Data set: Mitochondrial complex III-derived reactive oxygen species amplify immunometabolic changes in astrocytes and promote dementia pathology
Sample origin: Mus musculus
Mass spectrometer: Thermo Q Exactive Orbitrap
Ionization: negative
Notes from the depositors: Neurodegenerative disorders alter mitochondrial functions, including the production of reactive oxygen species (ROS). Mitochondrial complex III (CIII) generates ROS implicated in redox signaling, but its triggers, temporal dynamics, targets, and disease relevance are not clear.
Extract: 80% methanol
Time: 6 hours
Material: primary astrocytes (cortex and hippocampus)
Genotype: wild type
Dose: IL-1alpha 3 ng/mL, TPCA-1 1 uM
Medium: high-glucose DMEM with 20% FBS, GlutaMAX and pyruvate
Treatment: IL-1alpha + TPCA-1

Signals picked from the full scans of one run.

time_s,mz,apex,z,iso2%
1021,234.976,4.9e4,-,-
1021,215.033,4.6e4,-,-
1021,231.978,4.4e4,-,-
1021,396.895,4.0e4,-,-
1021,275.872,2.6e4,-,-
1021,352.849,2.6e4,-,-
1024,314.893,4.3e4,-,-
1025,298.919,7.3e4,-,-
1025,414.851,4.3e4,-,-
1027,200.943,4.5e4,-,-
1027,320.913,3.6e4,-,-
1027,358.869,2.9e4,-,-
1028,336.887,1.0e5,-,-
1028,350.860,5.7e4,-,-
1028,320.984,4.8e4,-,-
1028,343.037,3.6e4,-,-
1028,253.924,2.5e4,-,-
1028,194.915,2.5e4,-,-
1029,172.970,2.9e4,-,-
1029,143.991,2.7e4,-,-
1029,454.843,2.7e4,-,-
1031,192.911,1.8e5,-,-
1031,273.883,1.1e5,-,-
1031,197.895,5.8e4,-,-
1031,336.898,3.3e4,-,-
1031,258.927,2.8e4,-,-
1031,278.933,2.7e4,-,-
1031,120.035,2.6e4,-,-
1032,196.903,1.4e5,-,-
1032,269.941,5.6e4,-,-
1032,274.881,3.9e4,-,-
1032,270.889,3.0e4,-,-
1033,272.894,5.0e4,-,-
1035,330.901,5.5e4,-,-
1036,256.991,9.4e4,-,-
1036,456.847,3.3e4,-,-
1036,320.901,2.6e4,-,-
1037,298.931,1.3e5,-,-
1037,430.873,5.2e4,-,-
1037,396.853,3.1e4,-,-
1039,121.041,2.8e4,-,-
1040,292.958,7.0e4,-,-
1040,380.922,4.5e4,-,-
1040,184.938,2.8e4,-,-
1041,408.890,1.0e5,-,-
1041,112.015,8.0e4,-,-
1041,410.880,7.9e4,-,-
1041,358.940,4.8e4,-,-
1041,238.910,4.2e4,-,-
1041,394.906,3.9e4,-,-
1041,456.833,3.6e4,-,-
1041,418.877,3.4e4,-,-
1041,100.986,3.3e4,-,-
1041,239.982,2.7e4,-,-
1043,328.925,1.8e5,-,-
1043,236.992,6.2e4,-,-
1043,200.955,3.2e4,-,-
1043,388.891,3.0e4,-,-
1043,240.979,3.0e4,-,-
1044,135.945,8.4e4,-,-
1044,424.969,3.6e4,-,-
1044,254.883,3.6e4,-,-
1045,137.003,1.7e5,-,-
1045,342.966,8.9e4,-,-
1045,256.950,3.8e4,-,-
1047,214.981,6.9e4,-,-
1047,116.972,6.6e4,-,-
1048,406.902,1.8e5,-,-
1048,112.937,1.7e5,-,-
1048,447.034,2.9e4,-,-
1048,294.905,2.5e4,-,-
1049,238.981,1.9e5,-,-
1049,95.976,1.1e5,-,-
1049,135.031,4.1e4,-,-
1049,137.940,3.4e4,-,-
1049,380.934,3.1e4,-,-
1049,286.912,2.8e4,-,-
1049,330.914,2.8e4,-,-
1050,365.031,7.8e4,-,-
1050,222.028,6.0e4,-,-
1050,312.903,5.6e4,-,-
1050,246.981,3.0e4,-,-
1052,262.961,2.9e4,-,-
